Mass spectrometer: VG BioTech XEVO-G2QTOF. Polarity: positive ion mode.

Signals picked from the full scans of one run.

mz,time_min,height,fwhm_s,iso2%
141.957,0.11,5.9e1,4,-
97.972,0.24,1.1e2,2,-
141.952,0.30,2.2e1,6,-
97.971,0.63,3.9e1,5,-
141.957,0.67,2.4e1,5,-
111.007,1.32,3.6e1,16,-
68.997,1.45,1.5e2,5,-
121.066,1.83,1.1e2,3,-
163.041,2.18,1.3e2,2,-
120.081,2.29,5.7e2,4,-
163.039,2.69,3.7e2,4,-
146.060,2.80,1.9e2,2,-
188.072,2.81,1.5e2,2,-
163.039,3.08,1.0e4,5,-
145.029,3.08,1.2e3,5,-
135.044,3.09,7.4e2,5,-
355.107,3.09,3.3e2,3,-
117.033,3.10,5.1e2,4,-
89.038,3.10,1.2e2,5,-
146.029,3.11,1.4e2,5,-
355.099,3.13,1.8e2,4,-
117.033,3.39,8.9e1,2,-
135.042,3.39,1.2e2,3,-
163.038,3.40,1.3e3,4,-
145.028,3.40,1.3e2,3,-
147.043,3.52,2.4e2,2,-
145.029,3.57,3.5e1,4,-
932.250,3.73,3.5e2,1,-
934.211,3.74,5.7e1,1,-
933.272,3.75,1.9e2,3,-
935.269,3.75,5.3e1,2,-
303.048,4.07,2.3e3,3,-
305.055,4.07,1.2e2,3,-
511.193,4.30,3.8e1,3,-
835.267,4.49,2.3e2,1,-
820.291,4.78,9.2e1,1,-
818.281,4.79,3.7e2,1,-
822.292,4.79,2.8e1,1,-
819.323,4.80,5.5e1,1,-
777.285,4.88,7.9e1,1,-
777.258,4.89,3.2e2,1,-
527.190,5.08,2.1e2,3,-
509.193,5.10,1.4e2,5,-
463.171,5.10,6.1e1,2,-
509.160,5.10,9.4e1,2,-
608.154,5.25,9.8e1,2,-
509.180,5.25,4.4e2,6,-
491.172,5.26,4.5e1,5,-
510.184,5.27,1.5e2,5,-
592.151,5.33,2.0e2,5,-
493.178,5.35,1.6e2,4,-
509.183,5.47,2.4e2,3,-
527.189,5.49,1.6e2,7,-
625.157,5.51,2.4e2,6,-
499.191,5.51,1.2e2,5,-
481.191,5.51,4.5e1,5,-
528.195,5.53,9.1e1,5,-
481.174,5.53,8.3e1,5,-
509.201,5.58,4.9e1,5,-
607.159,5.60,6.7e1,3,-
511.199,5.72,1.8e2,3,-
484.206,5.87,4.1e2,7,-
483.195,5.87,1.0e3,5,-
119.082,5.89,2.7e1,5,-
465.195,5.89,9.7e1,4,-
483.203,5.90,1.1e3,6,-
527.193,6.62,4.4e2,2,-
491.173,6.62,9.0e1,2,-
510.198,6.62,5.9e1,2,-
493.180,6.64,1.3e2,3,-
149.022,7.43,1.7e2,4,-
106.903,11.25,7.7e1,8,-
149.931,11.35,1.8e2,10,-
149.931,11.65,1.9e2,11,-
106.901,11.68,4.2e1,4,-
147.928,11.69,1.1e2,7,-
147.932,11.70,1.8e2,4,-
149.933,11.98,1.1e2,3,-
147.936,12.03,1.2e2,5,-
147.928,12.13,1.2e2,5,-
149.930,12.26,1.6e2,6,-
106.905,12.33,1.2e2,4,-
147.929,12.35,2.2e2,3,-
108.904,12.48,1.1e2,2,-
149.930,12.48,1.9e2,13,-
147.932,12.63,2.8e2,3,-
147.928,12.69,1.6e2,6,-
149.924,12.69,6.0e1,14,-
141.957,13.37,6.9e1,6,-
97.971,13.61,1.3e2,3,-
141.960,13.64,1.2e2,2,-
141.955,13.66,1.3e2,2,-
142.960,13.68,4.7e1,4,-
97.968,13.72,2.0e2,9,-
141.958,13.89,1.2e2,3,-
97.967,13.91,1.3e2,7,-
97.971,13.93,1.5e2,4,-
97.972,14.13,1.2e2,5,-
97.967,14.22,1.5e2,2,-
97.967,14.32,8.9e1,5,-
97.971,14.35,3.7e1,2,-
97.969,14.42,8.1e1,3,-
141.957,14.47,4.2e1,5,-
141.962,14.54,1.2e2,2,-
97.969,14.57,1.2e2,5,-
141.959,14.66,1.1e2,2,-
96.961,14.70,2.5e1,4,-
141.957,14.74,5.3e1,1,-
97.968,14.95,8.8e1,5,-
